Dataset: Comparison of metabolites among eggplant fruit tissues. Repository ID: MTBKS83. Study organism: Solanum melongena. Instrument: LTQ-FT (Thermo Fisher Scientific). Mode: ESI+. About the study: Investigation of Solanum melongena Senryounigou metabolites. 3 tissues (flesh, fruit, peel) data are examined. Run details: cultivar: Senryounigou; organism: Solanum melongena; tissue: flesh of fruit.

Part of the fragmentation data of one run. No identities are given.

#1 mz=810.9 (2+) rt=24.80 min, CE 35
666.1 25
679.9 39
680.5 40
722.6 14
727.8 8
736.6 100
737.5 25
787.9 10
788.7 12
1065.6 9
1164.7 20
1165.6 15
1221.6 10
1222.7 7

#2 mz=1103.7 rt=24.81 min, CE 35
485.3 10
486.4 12
487.3 5
607.5 6
647.4 19
648.4 12
665.4 100
666.4 36
835.2 6
892.5 18
1043.5 33
1044.5 27
1083.6 23
1084.6 9

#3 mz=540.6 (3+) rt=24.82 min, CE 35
456.2 2
491.4 13
498.0 7
509.8 12
525.4 3
582.7 2
626.4 2
680.1 5
736.6 100
737.6 21

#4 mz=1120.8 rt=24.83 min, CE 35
485.6 5
523.3 4
665.4 25
666.3 23
892.6 8
893.3 10
894.1 5
1044.1 8
1044.7 11
1084.7 11
1087.7 6
1100.6 5
1102.5 100
1103.5 5

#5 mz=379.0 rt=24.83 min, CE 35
310.0 100
311.1 12
312.0 28

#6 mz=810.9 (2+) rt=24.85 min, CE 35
666.0 10
666.6 10
680.1 60
681.2 10
722.7 13
736.7 100
737.6 21
788.2 17
793.7 6
1065.5 8
1164.7 19
1165.6 11
1221.6 7
1222.6 6

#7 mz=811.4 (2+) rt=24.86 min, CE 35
666.1 17
680.1 50
681.0 12
722.4 11
723.1 6
736.6 100
737.6 16
788.0 14
788.7 5
793.3 6
1065.5 7
1164.6 16
1165.6 9
1221.7 6

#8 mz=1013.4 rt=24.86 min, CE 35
627.3 14
631.3 17
777.2 19
785.2 17
786.3 22
787.3 58
803.5 24
804.5 32
805.4 66
968.9 17
977.2 15
978.3 19
979.2 100
980.1 18

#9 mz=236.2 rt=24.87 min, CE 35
86.0 100
87.1 6

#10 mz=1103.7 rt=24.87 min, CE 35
485.3 11
486.3 15
607.5 10
647.3 21
648.3 8
665.3 100
666.4 43
667.5 9
892.5 17
1043.5 31
1044.5 19
1045.6 8
1083.6 26
1084.7 11

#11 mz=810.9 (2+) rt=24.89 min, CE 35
665.9 14
666.7 11
680.1 82
681.1 19
722.7 17
736.6 100
737.5 31
788.1 19
793.2 11
1065.5 11
1164.6 23
1165.6 10
1221.6 10
1222.6 8

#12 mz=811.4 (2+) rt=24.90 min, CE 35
666.2 18
679.9 38
680.6 30
722.6 13
723.6 7
727.9 7
736.7 100
737.6 24
787.9 10
788.5 8
1065.6 8
1164.6 17
1165.6 10
1221.6 7

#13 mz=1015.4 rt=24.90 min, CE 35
613.3 11
627.3 11
769.3 7
786.3 18
787.3 32
803.3 10
804.2 7
805.2 52
823.5 8
933.3 10
961.3 7
968.8 7
979.0 100
980.1 12

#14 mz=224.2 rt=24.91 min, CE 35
207.1 100
208.2 3

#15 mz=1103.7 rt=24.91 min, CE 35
485.4 12
486.3 12
607.2 15
647.3 27
665.4 100
666.4 44
834.4 14
892.5 22
893.4 10
1043.5 44
1044.6 23
1045.5 11
1083.7 37
1084.8 14

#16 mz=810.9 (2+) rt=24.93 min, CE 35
665.9 11
666.6 11
680.1 62
681.0 13
722.4 9
723.2 8
736.6 100
737.6 18
788.2 15
1065.5 7
1164.6 17
1165.5 12
1221.5 7
1222.6 6

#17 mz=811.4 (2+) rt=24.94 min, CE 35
666.2 19
680.1 64
681.0 10
722.7 12
727.8 8
736.6 100
737.6 19
787.9 10
788.6 13
793.5 8
1065.5 10
1164.6 18
1165.6 11
1221.6 8

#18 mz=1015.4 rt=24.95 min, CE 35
613.3 11
627.2 14
631.3 8
785.3 9
786.3 12
787.4 39
803.3 15
805.3 45
822.9 10
968.8 12
977.3 10
978.6 25
979.3 100
980.3 20

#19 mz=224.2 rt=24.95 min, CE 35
207.1 100
208.1 4

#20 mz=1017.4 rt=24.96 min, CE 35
645.2 10
787.3 28
788.2 20
789.2 30
805.2 41
806.3 29
807.4 16
823.2 12
963.3 14
969.0 15
979.2 100
980.2 60
981.2 37
997.2 10

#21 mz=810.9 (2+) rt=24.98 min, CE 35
665.9 12
666.6 11
679.9 39
680.6 31
722.4 11
723.1 10
736.7 100
737.6 24
788.1 22
793.3 10
1065.5 12
1164.6 22
1165.6 12
1221.6 9

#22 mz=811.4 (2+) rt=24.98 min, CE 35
666.0 25
680.2 79
681.1 17
722.6 23
736.4 79
737.1 100
738.2 8
788.1 27
793.2 15
1065.5 11
1164.6 30
1165.6 16
1221.6 12
1222.6 8

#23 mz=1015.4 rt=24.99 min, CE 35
613.1 11
627.4 11
759.1 7
763.2 6
787.3 33
803.2 8
804.2 13
805.4 35
823.2 6
951.2 6
968.8 9
978.3 9
979.2 100
980.3 16

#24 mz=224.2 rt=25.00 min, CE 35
207.1 100
208.2 3

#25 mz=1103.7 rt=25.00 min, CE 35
485.4 16
486.4 12
607.4 10
647.4 19
665.3 100
666.4 42
667.4 7
834.3 10
891.7 9
892.4 10
1043.5 31
1044.4 16
1083.6 19
1084.7 13

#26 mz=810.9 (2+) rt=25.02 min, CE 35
666.1 33
679.8 65
680.6 62
722.6 32
727.8 10
736.4 100
737.0 73
737.6 44
788.1 24
793.6 13
1065.5 19
1164.6 37
1165.5 20
1221.7 16

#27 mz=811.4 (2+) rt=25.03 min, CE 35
666.1 14
680.1 49
681.1 11
722.7 14
727.8 6
736.6 100
737.6 25
787.9 6
788.6 10
793.2 5
1065.5 7
1164.6 17
1165.6 8
1221.6 8

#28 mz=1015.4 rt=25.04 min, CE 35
613.5 8
631.2 6
644.9 9
769.0 8
785.4 10
786.3 11
787.2 39
803.3 14
804.4 11
805.2 38
932.7 6
950.9 6
979.1 100
980.3 22

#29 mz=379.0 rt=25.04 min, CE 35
310.0 100
311.1 16
312.0 25

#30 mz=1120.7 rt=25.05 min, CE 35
537.2 3
648.7 3
665.5 26
666.5 45
667.5 9
892.7 9
893.6 12
909.2 3
1043.8 24
1044.6 18
1045.4 4
1084.6 25
1102.4 100
1103.4 12

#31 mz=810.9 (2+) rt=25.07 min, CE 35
666.1 26
680.1 100
681.1 14
722.7 17
727.8 10
736.4 93
737.0 61
737.7 20
788.2 30
1065.5 16
1066.6 9
1164.6 32
1165.5 16
1221.7 13

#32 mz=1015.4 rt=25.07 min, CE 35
613.3 10
627.3 13
645.0 9
759.3 11
785.4 12
786.4 13
787.3 31
804.3 16
805.3 44
822.8 14
969.0 9
977.2 12
979.2 100
980.4 9

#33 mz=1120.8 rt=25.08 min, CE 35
647.3 6
648.3 6
665.5 35
666.5 36
761.8 4
892.5 5
893.5 9
1043.4 9
1044.4 21
1045.7 9
1084.5 38
1101.5 34
1102.6 100
1103.9 7

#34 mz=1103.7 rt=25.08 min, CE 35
485.4 10
607.4 13
647.4 26
648.4 14
665.4 100
666.4 39
667.4 8
892.4 10
893.5 9
1043.4 36
1044.5 25
1045.5 10
1083.7 28
1084.6 16

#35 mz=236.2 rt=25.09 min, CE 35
86.1 100
87.0 6

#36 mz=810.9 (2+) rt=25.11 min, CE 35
665.9 8
680.1 58
681.1 10
722.4 9
723.1 11
727.7 7
736.6 100
737.6 19
788.1 18
793.7 7
1065.5 9
1164.6 18
1165.5 11
1221.6 8

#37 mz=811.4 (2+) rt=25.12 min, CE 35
666.2 27
680.1 100
681.1 14
722.6 19
727.8 15
736.4 79
737.0 65
737.7 20
788.1 18
793.2 11
794.1 10
1164.6 24
1165.6 18
1221.7 14

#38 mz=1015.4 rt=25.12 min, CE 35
613.4 18
630.7 16
759.0 15
785.4 23
786.3 20
787.4 72
803.2 30
804.3 21
805.3 44
823.3 16
977.2 17
978.4 29
979.2 100
980.1 23

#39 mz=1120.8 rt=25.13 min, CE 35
541.9 8
648.4 11
665.4 34
666.5 66
893.3 16
1043.7 14
1044.5 37
1045.5 10
1084.7 22
1085.6 11
1095.1 8
1101.5 24
1102.5 100
1103.6 19

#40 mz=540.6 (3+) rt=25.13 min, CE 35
456.3 2
482.1 2
491.6 14
498.0 6
509.9 11
523.0 3
525.1 2
526.0 3
680.0 5
736.7 100
737.5 19

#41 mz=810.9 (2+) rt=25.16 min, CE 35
666.2 16
680.1 59
681.1 11
722.3 10
723.1 9
736.6 100
737.5 21
788.0 12
788.7 11
793.3 8
1065.5 7
1164.6 22
1165.6 11
1221.5 9

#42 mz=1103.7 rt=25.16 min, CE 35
339.3 8
485.4 14
486.4 14
607.4 12
647.3 19
665.4 100
666.4 36
891.6 8
892.5 14
893.4 8
1043.5 45
1044.6 27
1083.7 24
1084.6 12

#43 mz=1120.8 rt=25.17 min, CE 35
665.4 25
666.3 34
860.2 6
892.6 9
893.4 8
956.6 4
1044.4 46
1045.4 4
1084.6 16
1088.2 4
1097.5 4
1101.4 30
1102.5 100
1103.4 5

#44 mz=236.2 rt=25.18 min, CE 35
86.1 100
87.0 5

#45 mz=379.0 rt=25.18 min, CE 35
310.0 100
311.0 15
312.0 29

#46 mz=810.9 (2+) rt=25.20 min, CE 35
666.2 20
680.1 62
681.0 15
722.7 16
736.6 100
737.5 25
788.0 11
788.6 8
793.4 7
994.5 6
1065.5 8
1164.6 16
1165.5 13
1221.7 8

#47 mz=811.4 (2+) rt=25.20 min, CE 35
666.1 26
680.1 96
681.1 19
722.7 28
736.4 100
737.1 94
787.9 17
788.6 18
793.2 17
994.6 9
1065.6 14
1164.5 32
1165.6 19
1221.6 14

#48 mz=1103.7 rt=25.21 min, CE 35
485.3 14
486.4 9
607.4 12
647.4 16
648.4 9
665.3 100
666.3 43
667.5 11
891.7 9
892.5 9
1043.5 34
1044.5 18
1083.6 21
1084.7 12

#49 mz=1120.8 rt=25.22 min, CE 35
665.5 42
666.3 51
667.5 7
835.7 10
860.6 10
892.5 6
893.3 18
1044.4 55
1045.7 12
1084.6 28
1085.7 9
1100.9 7
1101.9 20
1102.6 100

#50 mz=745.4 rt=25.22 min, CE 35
415.4 32
432.9 35
451.1 100
543.5 16
583.2 23
595.0 67
616.0 16
638.8 16
640.5 21
681.7 24
694.0 23
726.1 50
728.1 15
732.2 26

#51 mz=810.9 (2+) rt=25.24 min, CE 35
666.0 17
680.1 62
681.1 9
722.4 12
723.2 9
727.8 7
736.6 100
737.6 25
787.9 10
788.7 10
1065.5 8
1164.6 19
1165.6 9
1221.6 7

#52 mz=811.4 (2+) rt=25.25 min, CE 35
666.1 19
679.8 42
680.5 28
722.7 17
727.8 9
736.6 100
737.7 18
788.2 22
793.2 10
794.2 9
1065.5 8
1164.6 23
1165.6 15
1221.5 9

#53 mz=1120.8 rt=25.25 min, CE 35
486.6 4
570.8 12
665.3 15
666.4 43
667.1 5
860.6 6
892.3 6
893.4 7
1044.6 49
1084.6 23
1085.2 4
1094.7 5
1101.7 24
1102.5 100

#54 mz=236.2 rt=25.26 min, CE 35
86.0 100
87.1 7

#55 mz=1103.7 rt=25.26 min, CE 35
485.4 15
486.3 17
607.3 12
647.3 27
648.4 9
665.4 100
666.4 45
667.4 9
745.4 9
892.5 20
1043.5 38
1044.5 23
1083.7 19
1084.6 15

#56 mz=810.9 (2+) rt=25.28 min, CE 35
665.9 14
666.5 18
679.8 55
680.6 66
722.7 25
727.8 10
736.4 98
737.1 100
788.1 27
793.8 9
1065.6 13
1164.6 27
1165.6 22
1221.7 16

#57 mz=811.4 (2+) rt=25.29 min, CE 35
666.1 19
680.1 60
681.0 15
722.6 17
723.4 6
736.7 100
737.6 29
787.9 8
788.5 10
1066.7 6
1164.6 23
1165.6 10
1221.6 9
1222.6 6

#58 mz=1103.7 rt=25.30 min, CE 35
485.3 11
486.3 12
536.2 7
607.5 9
647.4 22
665.3 100
666.4 37
892.5 10
1043.4 42
1044.5 16
1045.6 9
1083.6 17
1084.6 14
1085.8 7

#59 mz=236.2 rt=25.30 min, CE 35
86.0 100
87.1 6

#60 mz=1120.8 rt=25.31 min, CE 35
648.5 8
665.4 25
666.4 53
667.3 8
892.4 16
893.5 26
1043.4 5
1044.5 35
1045.5 6
1076.9 7
1084.7 25
1085.6 9
1101.9 40
1102.6 100

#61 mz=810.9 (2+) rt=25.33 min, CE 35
666.2 14
679.8 37
680.6 32
722.7 15
727.9 5
736.7 100
737.7 14
788.2 13
793.7 8
1065.5 8
1164.6 20
1165.6 11
1221.6 9
1222.6 6

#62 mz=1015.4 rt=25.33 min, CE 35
585.4 8
595.4 7
612.6 6
613.4 6
769.2 7
785.2 5
786.1 9
787.3 100
804.1 10
805.3 37
823.1 13
977.3 9
979.3 20
997.0 7

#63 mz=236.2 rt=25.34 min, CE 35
86.0 100
87.1 6

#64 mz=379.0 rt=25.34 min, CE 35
310.0 100
311.0 11
312.0 29

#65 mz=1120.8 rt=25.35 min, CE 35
647.3 7
665.4 29
666.5 36
892.5 8
893.3 18
965.2 6
1044.5 32
1045.5 5
1077.8 5
1084.8 11
1094.0 7
1101.3 17
1102.5 100
1103.6 11

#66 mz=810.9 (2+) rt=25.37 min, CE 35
665.9 13
666.6 9
679.8 34
680.5 35
722.7 14
736.6 100
737.6 18
787.9 10
788.6 8
793.7 7
1065.5 8
1164.5 19
1165.6 10
1221.6 11

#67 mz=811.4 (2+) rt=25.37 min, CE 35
666.1 22
680.1 79
681.2 17
722.7 23
736.4 100
737.1 98
738.1 12
788.1 25
789.2 8
793.3 11
1065.5 9
1164.6 27
1165.6 13
1221.6 11

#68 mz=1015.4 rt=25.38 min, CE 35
567.3 4
595.1 8
613.2 7
741.2 5
759.3 5
769.3 5
786.5 7
787.2 100
803.4 4
804.9 17
805.5 10
823.2 4
979.3 9
997.3 5

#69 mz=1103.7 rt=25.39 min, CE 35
485.3 15
486.4 12
607.4 13
647.3 24
648.3 11
665.3 100
666.3 41
892.4 14
893.5 9
1043.5 35
1044.5 18
1045.5 9
1083.6 28
1084.7 10

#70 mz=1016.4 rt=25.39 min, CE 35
585.3 5
595.4 5
614.4 4
631.0 4
759.4 4
769.3 7
787.2 100
788.2 29
804.5 4
805.2 25
806.2 5
823.1 7
979.2 10
980.2 4

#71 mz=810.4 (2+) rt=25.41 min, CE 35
666.2 20
680.1 68
681.1 11
722.4 8
723.1 14
727.8 7
736.7 100
737.6 16
788.1 15
793.5 10
1065.6 8
1164.5 17
1165.5 13
1221.6 9

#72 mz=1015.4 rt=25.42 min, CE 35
521.3 2
567.4 4
585.1 3
595.3 3
613.4 8
631.2 6
759.2 3
769.4 8
787.3 100
803.3 4
805.2 23
978.3 2
979.2 10
997.3 3

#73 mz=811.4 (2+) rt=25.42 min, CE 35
666.1 20
667.1 5
680.1 51
681.1 14
722.7 16
736.7 100
737.6 18
788.1 18
793.6 7
1065.5 8
1066.5 5
1164.6 17
1165.6 11
1221.6 6

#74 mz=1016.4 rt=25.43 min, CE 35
567.3 6
613.1 8
630.9 3
759.3 5
769.3 7
770.4 3
787.2 100
788.2 35
805.1 31
806.2 9
822.4 3
823.1 6
979.1 11
997.2 4

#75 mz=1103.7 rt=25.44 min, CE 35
485.4 14
486.3 12
607.4 13
647.3 19
665.3 100
666.4 41
667.4 10
859.4 7
891.8 7
892.6 12
1043.4 37
1044.4 23
1083.7 24
1084.6 14

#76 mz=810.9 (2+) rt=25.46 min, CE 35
665.9 11
666.9 10
679.8 42
680.6 43
722.4 9
723.1 7
736.6 100
737.5 17
788.2 18
793.3 8
1065.6 11
1164.6 19
1165.7 11
1221.5 9

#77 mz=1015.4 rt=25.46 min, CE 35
567.3 5
585.1 4
595.3 5
613.2 8
631.4 7
740.9 3
759.3 6
769.1 7
787.2 100
803.1 3
805.3 26
823.1 5
979.0 6
979.6 4

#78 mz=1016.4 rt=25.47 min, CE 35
595.3 4
613.3 4
631.3 4
741.3 3
759.2 6
769.3 4
787.2 100
788.3 35
805.2 30
806.3 12
823.0 12
824.1 3
979.4 5
980.2 3

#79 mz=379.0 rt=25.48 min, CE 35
310.0 100
311.0 16
312.0 31

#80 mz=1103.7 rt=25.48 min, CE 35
485.4 13
486.4 9
607.4 9
647.4 19
648.4 10
665.4 100
666.4 38
667.4 6
892.3 13
1043.5 35
1044.5 23
1045.5 7
1083.6 23
1084.7 15

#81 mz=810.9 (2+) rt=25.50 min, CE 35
665.8 10
666.6 10
680.1 61
681.1 15
722.6 16
727.7 7
736.7 100
737.7 23
787.9 11
788.6 10
1065.5 10
1164.6 20
1165.6 14
1221.6 10

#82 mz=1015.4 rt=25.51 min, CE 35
567.5 6
585.3 4
595.4 6
613.4 9
631.0 6
741.2 4
759.3 7
769.3 11
787.2 100
804.3 4
805.3 19
822.9 5
979.3 15
997.2 4

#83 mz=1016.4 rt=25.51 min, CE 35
567.3 3
595.2 3
613.2 8
631.3 5
759.3 3
769.4 6
787.2 100
788.2 29
805.2 42
806.3 11
823.0 10
979.2 11
980.3 6
997.2 4

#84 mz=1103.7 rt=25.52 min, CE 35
339.2 10
485.3 13
486.4 8
647.5 25
648.5 9
665.4 100
666.4 33
667.4 9
892.5 13
893.5 11
1043.5 29
1044.5 17
1083.6 21
1084.7 11

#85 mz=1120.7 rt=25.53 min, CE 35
570.4 10
665.3 50
666.4 48
667.3 16
892.8 14
893.4 10
938.3 8
1043.5 10
1044.6 51
1045.6 15
1084.6 35
1101.8 17
1102.6 100
1103.6 20

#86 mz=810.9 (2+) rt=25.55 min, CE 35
666.2 17
680.1 66
681.1 15
722.6 14
736.6 100
737.5 18
738.2 7
787.8 9
788.6 11
793.3 10
1065.5 10
1164.6 20
1165.6 12
1221.6 9

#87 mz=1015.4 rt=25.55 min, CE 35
595.4 5
613.2 9
631.1 7
759.4 9
768.9 9
769.7 5
785.3 5
787.2 100
803.2 4
804.4 5
805.2 40
822.9 5
977.2 4
979.2 22

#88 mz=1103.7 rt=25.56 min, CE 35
485.4 16
486.4 11
504.3 8
607.4 12
647.3 20
648.2 8
665.3 100
666.3 44
667.3 10
892.5 11
1043.5 39
1044.5 18
1083.7 22
1084.7 14

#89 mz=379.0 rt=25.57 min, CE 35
310.0 100
311.0 13
312.0 28

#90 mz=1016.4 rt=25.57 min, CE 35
567.3 4
595.3 4
613.2 7
631.1 6
759.1 4
769.4 9
787.3 100
788.4 28
805.2 40
806.2 11
823.0 16
824.0 5
979.1 17
980.2 9

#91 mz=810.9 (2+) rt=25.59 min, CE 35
665.8 11
666.6 13
680.0 62
681.1 14
722.6 14
736.7 100
737.6 17
788.2 15
793.6 10
1065.5 7
1066.6 5
1164.6 21
1165.6 9
1221.7 5
